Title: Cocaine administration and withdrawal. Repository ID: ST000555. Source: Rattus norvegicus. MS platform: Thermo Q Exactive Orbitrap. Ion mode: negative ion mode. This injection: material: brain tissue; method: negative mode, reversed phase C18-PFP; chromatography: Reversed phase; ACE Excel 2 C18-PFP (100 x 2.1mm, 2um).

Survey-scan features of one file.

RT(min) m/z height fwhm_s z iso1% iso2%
5.53 402.5 2.3e4 2 - - -
5.53 872.5 2.2e4 2 - - -
5.53 915.2 2.2e4 2 - - -
5.53 884.0 1.9e4 4 - - -
5.53 938.1 1.6e4 3 - - -
5.53 129.0 1.5e4 4 - - -
5.53 981.1 1.5e4 2 - - -
5.53 852.8 1.4e4 4 - - -
5.53 532.9 1.3e4 3 - - -
5.53 327.5 1.3e4 4 - - -
5.53 183.2 8.4e3 4 - - -
5.54 926.0 2.3e4 4 1 86 -
5.54 372.3 2.0e4 3 - - -
5.54 699.6 1.5e4 5 - - -
5.54 940.3 1.3e4 9 - - -
5.54 958.0 1.2e4 2 - - -
5.54 941.9 1.1e4 2 - - -
5.54 894.5 9.9e3 3 - - -
5.54 710.6 9.2e3 2 - - -
5.54 990.0 8.7e3 3 - - -
5.54 527.6 8.6e3 4 - - -
5.54 405.5 8.3e3 5 - - -
5.54 693.3 6.8e3 3 - - -
5.54 707.8 6.7e3 3 - - -
5.54 758.3 6.3e3 3 - - -
5.55 897.4 4.4e4 4 - - -
5.55 382.1 3.4e4 2 - - -
5.55 844.4 3.1e4 10 - - -
5.55 869.3 2.2e4 3 - - -
5.55 932.4 1.8e4 2 - - -
5.55 604.4 1.7e4 4 - - -
5.55 967.9 1.3e4 2 - - -
5.55 690.9 1.0e4 4 - - -
5.55 731.0 9.9e3 5 - - -
5.55 970.2 9.7e3 3 - - -
5.55 85.1 7.3e3 4 - - -
5.55 593.4 7.1e3 2 - - -
5.55 646.7 4.2e4 4 - - -
5.55 714.6 1.4e4 5 - - -
5.55 837.6 1.3e4 2 1 79 -
5.55 931.3 1.3e4 6 - - -
5.55 918.3 9.2e3 2 - - -
5.55 980.2 8.6e3 2 - - -
5.55 464.4 8.3e3 2 - - -
5.55 972.9 6.3e3 3 - - -
5.55 827.2 5.6e3 3 - - -
5.55 526.6 5.6e3 2 - - -
5.56 599.4 3.8e4 3 - - -
5.56 605.9 2.6e4 2 - - -
5.56 583.5 2.5e4 3 - - -
5.56 341.2 2.0e4 2 - - -
5.56 354.9 8.9e3 3 - - -
5.57 884.5 1.5e4 4 - - -
5.57 713.6 8.8e3 3 - - -
5.57 689.7 8.2e3 3 - - -
5.57 229.0 7.6e3 4 - - -
5.57 151.1 7.2e3 4 - - -
5.57 659.9 3.4e4 3 - - -
5.57 818.0 2.6e4 4 - - -
5.57 991.7 2.6e4 3 - - -
5.57 958.4 2.5e4 5 - - -
5.57 720.8 2.5e4 4 - - -
5.57 157.1 2.4e4 4 - - -
5.57 395.1 2.2e4 2 - - -
5.57 911.9 2.1e4 4 - - -
5.57 632.1 2.0e4 5 - - -
5.57 433.4 1.9e4 4 - - -
5.57 397.2 1.9e4 3 - - -
5.57 460.4 1.9e4 2 - - -
5.57 505.5 1.9e4 4 - - -
5.57 400.3 1.8e4 2 - - -
5.57 654.4 1.7e4 6 - - -
5.57 417.4 1.7e4 4 - - -
5.57 809.4 1.5e4 3 - - -
5.57 429.2 1.2e4 5 - - -
5.57 950.1 1.2e4 5 - - -
5.57 677.3 9.9e3 4 - - -
5.57 707.2 8.4e3 3 - - -
5.57 389.3 7.1e3 4 - - -
5.57 705.7 6.5e3 4 - - -
5.58 664.3 4.2e4 2 - - -
5.58 415.0 4.2e4 6 - - -
5.58 934.1 3.5e4 1 - - -
5.58 351.3 3.3e4 4 - - -
5.58 977.7 2.6e4 2 - - -
5.58 565.7 2.3e4 3 - - -
5.58 764.6 2.0e4 2 - - -
5.58 955.3 2.0e4 4 - - -
5.58 410.4 1.8e4 2 - - -
5.58 171.2 1.6e4 2 - - -
5.58 691.7 1.6e4 2 - - -
5.58 519.6 1.6e4 4 - - -
5.58 95.0 1.4e4 2 - - -
5.58 556.4 1.4e4 4 - - -
5.58 121.0 1.4e4 12 - - -
5.58 571.5 1.3e4 2 - - -
5.58 544.4 1.2e4 2 - - -
5.58 524.5 1.1e4 3 - - -
5.58 488.1 6.1e3 2 - - -
5.59 403.4 4.0e4 5 - - -
